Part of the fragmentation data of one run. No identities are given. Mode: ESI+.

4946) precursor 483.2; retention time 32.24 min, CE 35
286.2:5; 319.2:11; 321.2:24; 322.3:100; 378.3:8; 403.8:5; 408.2:9; 440.0:6; 448.4:5; 466.1:25

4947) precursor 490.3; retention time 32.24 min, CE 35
283.1:72; 284.2:100; 305.1:5

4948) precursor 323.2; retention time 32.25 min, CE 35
140.8:5; 203.1:8; 261.3:7; 263.1:17; 277.1:9; 287.3:7; 295.2:11; 298.9:11; 305.1:100; 322.9:6

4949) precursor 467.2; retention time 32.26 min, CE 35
305.2:100; 306.2:8

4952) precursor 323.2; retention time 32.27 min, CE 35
149.1:6; 157.3:5; 160.9:6; 191.2:6; 203.0:9; 263.1:13; 278.2:5; 287.1:10; 305.1:100; 323.3:6

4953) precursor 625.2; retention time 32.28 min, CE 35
211.0:9; 283.1:5; 300.4:4; 301.1:93; 463.1:100; 607.1:5

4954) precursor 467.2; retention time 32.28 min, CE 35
305.2:100; 306.3:7

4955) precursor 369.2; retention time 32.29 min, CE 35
189.1:31; 203.1:26; 207.1:29; 323.1:38; 325.3:50; 327.1:33; 340.1:33; 350.7:29; 351.3:100; 353.1:25

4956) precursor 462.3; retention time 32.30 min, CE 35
283.2:69; 284.2:61; 285.2:100; 330.2:5; 446.2:8; 447.0:8

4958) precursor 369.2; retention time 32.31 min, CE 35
193.1:21; 207.0:19; 283.8:18; 307.3:16; 315.2:17; 323.3:27; 325.3:18; 327.0:22; 333.1:44; 351.1:100

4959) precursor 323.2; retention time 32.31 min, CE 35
161.2:7; 203.0:11; 263.1:27; 277.0:10; 287.0:7; 291.2:9; 295.3:9; 305.1:100; 308.3:8; 323.3:6

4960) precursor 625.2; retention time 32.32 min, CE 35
211.1:11; 301.2:82; 463.1:100

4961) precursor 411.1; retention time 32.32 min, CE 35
177.1:7; 263.1:15; 281.0:100; 392.1:8; 393.3:10

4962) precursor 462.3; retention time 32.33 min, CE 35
283.2:62; 284.2:55; 285.1:100; 330.3:6; 446.2:5; 447.0:9

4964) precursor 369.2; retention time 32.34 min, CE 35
189.0:6; 207.1:19; 253.0:7; 300.9:7; 309.2:6; 323.0:13; 325.3:16; 327.1:31; 333.2:17; 351.3:100

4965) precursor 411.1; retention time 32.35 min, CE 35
177.0:6; 263.0:16; 281.0:100; 392.2:5; 393.1:7

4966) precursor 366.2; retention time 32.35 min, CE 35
260.1:14; 264.0:18; 275.8:17; 286.2:12; 291.2:10; 297.0:10; 304.2:42; 323.4:40; 330.0:31; 348.1:100

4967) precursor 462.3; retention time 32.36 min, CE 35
177.0:4; 283.2:67; 284.3:75; 285.2:100; 330.2:7; 446.2:10; 447.1:6

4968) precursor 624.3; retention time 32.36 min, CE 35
233.0:75; 283.3:29; 300.2:12; 394.9:20; 409.1:12; 462.0:23; 569.8:21; 570.8:81; 587.2:9; 588.6:100

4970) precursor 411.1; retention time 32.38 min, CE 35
177.1:5; 263.0:15; 281.1:100; 393.2:8

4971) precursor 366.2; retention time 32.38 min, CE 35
203.9:22; 234.1:20; 246.0:24; 304.2:53; 306.1:17; 321.3:17; 323.4:44; 330.1:23; 348.3:100; 366.2:22

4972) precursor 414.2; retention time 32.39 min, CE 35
252.2:22; 264.8:33; 283.1:23; 284.1:49; 327.1:26; 367.6:23; 368.7:36; 395.4:61; 396.2:100; 405.5:35

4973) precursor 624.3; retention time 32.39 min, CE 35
233.1:79; 251.1:15; 283.0:31; 395.0:15; 409.0:10; 462.1:15; 569.8:21; 570.7:92; 587.9:13; 588.7:100

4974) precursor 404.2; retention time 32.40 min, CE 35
224.2:38; 242.1:96; 283.8:45; 288.1:35; 321.2:58; 332.1:47; 341.5:100; 342.4:79; 375.7:59; 387.2:36

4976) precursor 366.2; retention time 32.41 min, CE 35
202.1:15; 264.1:44; 281.9:17; 284.3:19; 299.9:34; 304.0:53; 320.5:16; 323.2:29; 330.4:17; 348.3:100

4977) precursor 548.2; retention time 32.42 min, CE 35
215.1:10; 319.1:20; 336.0:12; 336.7:31; 385.2:9; 477.0:7; 494.4:9; 495.0:11; 511.4:11; 512.6:100

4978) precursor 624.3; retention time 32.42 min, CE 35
233.1:79; 251.2:10; 283.2:29; 395.0:12; 409.1:10; 462.0:11; 570.0:26; 570.8:81; 588.0:13; 588.7:100

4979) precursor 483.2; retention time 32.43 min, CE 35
322.2:25; 323.3:80; 347.3:15; 354.6:17; 380.4:15; 398.2:32; 399.2:12; 404.3:13; 441.2:26; 467.2:100

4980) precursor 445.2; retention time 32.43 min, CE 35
239.1:49; 283.1:46; 284.2:100; 315.8:31; 348.5:41; 386.9:54; 402.3:28; 416.0:43; 428.7:46; 436.8:27

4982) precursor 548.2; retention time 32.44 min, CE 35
215.1:9; 318.9:27; 335.6:12; 336.7:45; 385.3:7; 494.5:15; 495.2:6; 511.9:29; 512.6:100; 530.1:6

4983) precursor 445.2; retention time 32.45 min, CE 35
238.9:100; 283.2:59; 284.3:88; 355.7:22; 386.2:31; 387.0:44; 406.6:29; 410.0:32; 427.3:22; 430.0:38

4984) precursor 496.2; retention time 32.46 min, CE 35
254.2:4; 330.3:6; 334.2:100; 347.3:8; 348.3:28; 366.2:13; 402.0:6; 445.2:9; 478.2:26; 487.4:5

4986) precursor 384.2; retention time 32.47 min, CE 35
176.0:56; 262.2:73; 296.8:58; 338.7:98; 339.4:84; 356.1:83; 357.1:85; 366.0:85; 367.1:100; 375.4:68

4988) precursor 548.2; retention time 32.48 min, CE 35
215.0:13; 319.0:33; 335.7:9; 336.7:44; 385.1:7; 476.6:6; 494.9:19; 511.7:21; 512.6:100; 530.0:5

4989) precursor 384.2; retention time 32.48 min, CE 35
205.0:32; 210.0:21; 224.2:22; 245.2:29; 295.1:42; 301.2:27; 323.2:25; 339.3:33; 366.2:100; 375.1:49

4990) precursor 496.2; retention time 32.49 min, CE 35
317.1:13; 330.2:29; 334.2:95; 347.7:19; 348.4:22; 363.2:12; 365.2:15; 366.2:17; 437.4:18; 478.2:100

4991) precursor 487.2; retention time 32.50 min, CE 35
251.1:10; 339.2:6; 381.2:52; 399.1:100

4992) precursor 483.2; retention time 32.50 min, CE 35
250.1:13; 322.2:15; 323.2:70; 379.1:16; 380.3:42; 397.1:47; 398.0:85; 399.1:14; 441.2:27; 467.2:100

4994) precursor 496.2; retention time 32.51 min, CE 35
317.3:36; 330.3:41; 334.1:83; 335.1:42; 347.1:45; 348.0:37; 437.4:50; 439.0:30; 478.1:100; 479.1:38

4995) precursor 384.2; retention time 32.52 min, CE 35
217.2:46; 271.0:41; 291.0:34; 305.9:30; 314.7:39; 339.3:100; 340.3:54; 348.4:71; 366.8:64; 370.1:32

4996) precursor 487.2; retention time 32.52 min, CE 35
251.2:10; 339.2:5; 381.3:57; 398.5:9; 399.1:100

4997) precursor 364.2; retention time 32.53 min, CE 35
149.0:28; 201.0:19; 202.3:31; 298.0:43; 318.2:31; 331.9:43; 337.1:50; 346.2:100; 347.2:23; 354.6:24

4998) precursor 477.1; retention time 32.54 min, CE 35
215.1:7; 283.2:100; 284.3:16; 300.8:5; 419.4:5; 424.0:6; 459.2:13

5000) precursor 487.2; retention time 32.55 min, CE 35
251.1:11; 339.1:5; 381.2:59; 398.5:14; 399.1:100

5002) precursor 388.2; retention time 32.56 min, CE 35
209.0:100

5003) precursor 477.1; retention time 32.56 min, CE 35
215.2:8; 283.2:100; 284.1:5; 297.2:14; 298.0:5; 329.2:9; 419.2:15; 423.1:12; 433.3:6; 459.2:10

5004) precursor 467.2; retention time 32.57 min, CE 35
305.2:88; 306.2:100; 307.1:20; 450.3:5

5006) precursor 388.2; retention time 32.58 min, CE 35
209.0:100

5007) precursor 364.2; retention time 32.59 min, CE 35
131.1:20; 167.1:30; 185.1:25; 202.1:100; 233.2:33; 300.5:15; 318.1:34; 337.0:21; 344.1:20; 346.2:95

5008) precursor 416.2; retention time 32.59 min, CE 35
209.0:100

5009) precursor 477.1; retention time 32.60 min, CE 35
215.2:19; 283.2:100; 284.3:27; 297.2:47; 298.2:23; 329.1:34; 419.2:35; 423.1:17; 441.0:19; 459.0:67

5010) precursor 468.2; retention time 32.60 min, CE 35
305.2:100; 306.2:87; 307.2:12; 414.4:6; 450.3:5

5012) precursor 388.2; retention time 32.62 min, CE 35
209.2:100

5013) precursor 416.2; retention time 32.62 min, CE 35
209.1:100

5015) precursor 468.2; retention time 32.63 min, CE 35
305.2:62; 306.3:100; 307.3:16; 397.0:10; 414.5:15; 415.2:4; 424.2:6; 432.0:5; 449.8:9; 450.6:5

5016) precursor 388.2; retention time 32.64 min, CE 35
209.0:98; 210.1:100; 333.2:18; 345.2:14; 371.2:13

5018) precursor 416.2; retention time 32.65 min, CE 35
209.1:100

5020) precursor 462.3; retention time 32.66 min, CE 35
283.1:100; 445.0:6

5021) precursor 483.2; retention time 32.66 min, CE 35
320.4:37; 321.2:93; 333.1:51; 334.1:72; 335.1:69; 350.8:22; 352.2:22; 353.2:60; 439.1:56; 465.2:100

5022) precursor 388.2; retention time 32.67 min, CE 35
209.1:86; 210.0:100; 333.1:10; 345.2:7; 371.2:9

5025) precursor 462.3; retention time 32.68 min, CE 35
283.1:100; 445.0:5

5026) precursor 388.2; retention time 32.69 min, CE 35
209.0:73; 210.1:100; 333.2:10; 345.2:5; 371.3:4

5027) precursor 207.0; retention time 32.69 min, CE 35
189.0:100; 207.0:14

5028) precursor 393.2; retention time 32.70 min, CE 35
231.1:100

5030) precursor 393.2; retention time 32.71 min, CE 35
231.1:100

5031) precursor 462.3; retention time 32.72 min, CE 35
283.1:100; 444.9:5

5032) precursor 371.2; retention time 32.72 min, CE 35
137.1:8; 195.0:7; 203.0:38; 277.3:9; 280.8:6; 290.4:6; 299.0:7; 328.3:6; 335.1:8; 353.1:100

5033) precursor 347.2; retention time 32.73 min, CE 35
139.0:40; 156.9:30; 167.0:47; 185.2:100; 201.0:43; 287.1:60; 296.1:78; 311.2:74; 329.1:99; 338.1:80

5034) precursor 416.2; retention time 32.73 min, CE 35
209.0:100; 210.0:91

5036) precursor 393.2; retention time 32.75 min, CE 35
231.1:100; 232.2:4

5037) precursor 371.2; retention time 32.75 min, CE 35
203.0:65; 209.1:36; 249.1:23; 267.1:17; 325.2:66; 327.2:20; 329.2:30; 341.3:28; 352.7:34; 353.3:100

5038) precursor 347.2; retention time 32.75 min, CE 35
139.0:36; 167.0:36; 173.1:15; 185.1:100; 287.1:50; 296.2:37; 301.0:19; 311.2:68; 329.0:87; 338.1:41

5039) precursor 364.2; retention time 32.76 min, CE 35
169.0:24; 202.8:23; 238.9:17; 258.9:28; 275.0:36; 294.8:18; 319.3:43; 346.7:43; 347.4:100; 355.6:32

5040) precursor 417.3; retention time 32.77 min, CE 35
209.1:100; 210.1:84

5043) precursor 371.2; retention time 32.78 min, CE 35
191.1:18; 203.1:58; 225.0:7; 229.2:8; 231.2:11; 259.1:9; 324.8:9; 327.2:19; 334.9:7; 353.1:100

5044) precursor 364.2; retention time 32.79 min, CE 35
159.0:11; 203.0:23; 277.0:13; 284.9:11; 311.2:20; 329.3:42; 337.0:20; 338.2:38; 347.2:100; 348.2:14

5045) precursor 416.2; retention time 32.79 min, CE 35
209.1:100; 210.1:90

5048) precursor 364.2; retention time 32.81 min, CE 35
185.1:24; 189.1:22; 203.1:37; 259.1:34; 271.8:34; 299.4:20; 321.1:24; 328.7:19; 337.7:32; 347.1:100

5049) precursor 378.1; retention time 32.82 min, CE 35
180.2:18; 205.3:32; 234.1:28; 250.1:20; 251.4:19; 292.1:16; 319.0:13; 334.5:14; 359.4:19; 360.0:100

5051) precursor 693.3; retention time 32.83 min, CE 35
325.3:11; 389.3:13; 391.3:16; 399.1:16; 465.1:67; 527.0:16; 612.7:12; 649.1:16; 663.6:22; 675.1:100

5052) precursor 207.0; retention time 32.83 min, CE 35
188.9:100; 207.1:16

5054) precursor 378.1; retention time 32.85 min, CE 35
138.1:28; 199.2:24; 205.2:66; 215.2:34; 246.1:48; 297.1:92; 317.8:39; 351.0:31; 352.9:100; 360.3:87

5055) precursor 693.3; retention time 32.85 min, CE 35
315.1:30; 333.1:27; 415.2:28; 473.1:44; 526.7:39; 534.9:35; 561.1:39; 629.1:33; 649.1:29; 675.3:100

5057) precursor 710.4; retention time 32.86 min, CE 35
292.1:36; 422.1:27; 481.2:100; 507.6:31; 525.8:37; 619.8:74; 625.3:37; 665.5:25; 674.3:57; 692.1:80

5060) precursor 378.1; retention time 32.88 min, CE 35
199.1:16; 205.2:100; 215.2:14; 216.0:12; 272.0:22; 290.3:12; 307.2:12; 332.0:52; 360.1:85; 360.8:17

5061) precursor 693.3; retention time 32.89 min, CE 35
357.0:12; 407.1:22; 417.1:18; 427.3:15; 465.2:22; 531.3:21; 573.4:11; 660.3:41; 674.9:100; 675.6:24

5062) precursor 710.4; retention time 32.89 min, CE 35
313.2:39; 398.3:43; 487.2:100; 490.2:35; 497.2:91; 530.0:57; 579.2:35; 674.1:79; 691.7:71; 692.5:50

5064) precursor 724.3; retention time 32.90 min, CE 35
305.1:32; 374.3:45; 378.2:39; 400.0:32; 401.0:49; 539.6:38; 558.4:68; 574.2:55; 670.5:40; 706.2:100

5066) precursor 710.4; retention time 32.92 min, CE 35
271.1:47; 349.1:72; 362.9:88; 369.5:65; 407.9:47; 517.1:60; 531.3:37; 601.2:59; 659.7:100; 692.3:63

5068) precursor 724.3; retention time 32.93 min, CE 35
400.4:20; 401.1:14; 422.3:24; 430.2:16; 565.6:27; 586.4:13; 606.0:28; 635.1:12; 647.3:17; 706.4:100

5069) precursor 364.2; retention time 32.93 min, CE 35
204.7:17; 276.2:17; 285.2:56; 298.3:17; 306.0:19; 309.1:16; 320.1:25; 348.2:100; 349.0:37; 357.3:26

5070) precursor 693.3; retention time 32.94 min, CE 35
333.3:10; 382.6:10; 442.0:11; 466.3:41; 484.3:10; 523.2:13; 640.1:13; 663.4:9; 676.1:100; 686.0:19

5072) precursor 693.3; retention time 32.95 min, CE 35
335.3:24; 430.1:27; 513.9:25; 531.3:42; 556.4:26; 629.6:68; 644.2:23; 648.1:26; 658.7:30; 676.4:100

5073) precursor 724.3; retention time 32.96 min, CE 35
317.1:69; 378.0:52; 458.1:68; 555.7:66; 578.4:52; 643.9:84; 647.5:52; 648.3:62; 706.2:100; 714.9:60

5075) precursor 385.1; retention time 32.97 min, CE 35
223.0:17; 265.0:7; 268.9:9; 283.1:14; 287.0:7; 289.1:23; 297.0:8; 309.2:12; 366.5:17; 367.2:100

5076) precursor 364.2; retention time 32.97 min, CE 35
187.9:32; 190.0:34; 223.1:18; 275.0:27; 285.4:65; 297.0:32; 323.1:26; 331.5:17; 348.2:100; 355.0:31

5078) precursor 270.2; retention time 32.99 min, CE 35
121.0:41; 131.2:40; 136.2:31; 153.0:100; 217.3:42; 225.0:100; 229.1:57; 242.2:43; 252.3:96; 253.6:41

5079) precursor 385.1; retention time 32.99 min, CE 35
223.1:27; 289.1:13; 294.9:11; 309.1:19; 324.8:15; 337.0:14; 339.3:11; 341.2:9; 357.3:9; 367.1:100

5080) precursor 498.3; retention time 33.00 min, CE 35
205.1:28; 291.3:41; 294.7:35; 330.2:27; 335.2:100; 336.1:63; 400.1:27; 477.4:30; 480.2:41; 486.4:26

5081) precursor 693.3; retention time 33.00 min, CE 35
397.9:13; 477.7:34; 518.0:20; 532.2:18; 546.1:43; 595.1:13; 596.0:16; 666.9:16; 676.1:100; 681.7:39

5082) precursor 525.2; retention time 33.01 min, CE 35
183.2:6; 231.2:5; 327.1:19; 345.1:40; 349.1:8; 363.1:21; 377.0:6; 393.2:13; 481.3:7; 507.2:100

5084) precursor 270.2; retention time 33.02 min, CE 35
153.0:4; 252.1:16; 253.1:100

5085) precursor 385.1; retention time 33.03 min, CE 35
223.1:26; 289.1:16; 301.1:12; 309.2:11; 337.0:11; 339.5:10; 341.1:15; 353.0:7; 367.0:100; 376.4:10

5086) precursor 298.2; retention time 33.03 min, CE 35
253.1:100

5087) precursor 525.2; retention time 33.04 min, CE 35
277.1:8; 327.2:15; 345.0:50; 349.1:41; 362.9:50; 435.3:9; 481.3:21; 489.2:18; 506.7:13; 507.3:100

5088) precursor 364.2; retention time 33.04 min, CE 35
202.1:36; 223.2:22; 264.0:23; 277.3:20; 285.2:100; 292.3:46; 302.2:28; 348.1:68; 348.9:22; 351.4:23

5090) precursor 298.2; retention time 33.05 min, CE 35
253.0:100

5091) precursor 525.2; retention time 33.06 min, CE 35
327.2:17; 345.1:32; 349.2:30; 363.1:47; 393.4:7; 438.0:6; 449.3:6; 481.3:14; 489.2:12; 507.2:100

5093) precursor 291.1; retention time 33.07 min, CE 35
121.0:27; 206.9:21; 231.0:18; 233.1:55; 245.1:44; 247.1:26; 272.6:98; 273.2:100; 276.2:22; 281.9:20

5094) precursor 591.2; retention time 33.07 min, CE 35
283.1:9; 429.2:100

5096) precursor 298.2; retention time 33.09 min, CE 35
253.0:100

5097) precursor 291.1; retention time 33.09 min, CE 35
120.9:11; 203.1:17; 227.0:12; 229.0:10; 245.2:17; 247.0:21; 261.1:27; 263.2:11; 272.4:20; 273.1:100

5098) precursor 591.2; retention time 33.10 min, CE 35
283.2:8; 429.2:100

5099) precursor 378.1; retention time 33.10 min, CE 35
246.6:13; 247.4:25; 257.2:12; 273.1:13; 275.4:12; 289.2:19; 325.1:12; 349.0:26; 361.1:100; 362.0:12

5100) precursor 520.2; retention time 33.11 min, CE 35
147.0:13; 163.0:15; 165.1:15; 309.0:48; 320.8:100; 323.0:39; 338.8:72; 344.2:10; 484.9:31; 502.7:21

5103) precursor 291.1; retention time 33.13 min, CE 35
120.9:13; 144.9:10; 203.1:11; 231.1:18; 245.1:16; 255.0:10; 261.0:20; 263.3:10; 272.9:100; 281.5:15

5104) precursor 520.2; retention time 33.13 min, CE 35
147.0:21; 162.9:25; 165.0:21; 308.5:22; 309.1:47; 320.9:100; 323.2:27; 338.9:57; 484.4:27; 502.5:33

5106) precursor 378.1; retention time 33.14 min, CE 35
247.1:39; 275.4:14; 289.2:12; 317.2:15; 333.2:16; 341.0:12; 342.9:13; 361.2:100; 362.2:13; 367.3:13

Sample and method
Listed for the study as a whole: Petroselinum crispum, blank sample
MS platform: LTQ-FT (Thermo Fisher Scientific)
This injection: cultivar: Paramount; treatment: greenhouse grown, 15N labeled; organism: Petroselinum crispum; tissue: shoot
Dataset: LC-MS analysis of parsley
Accession: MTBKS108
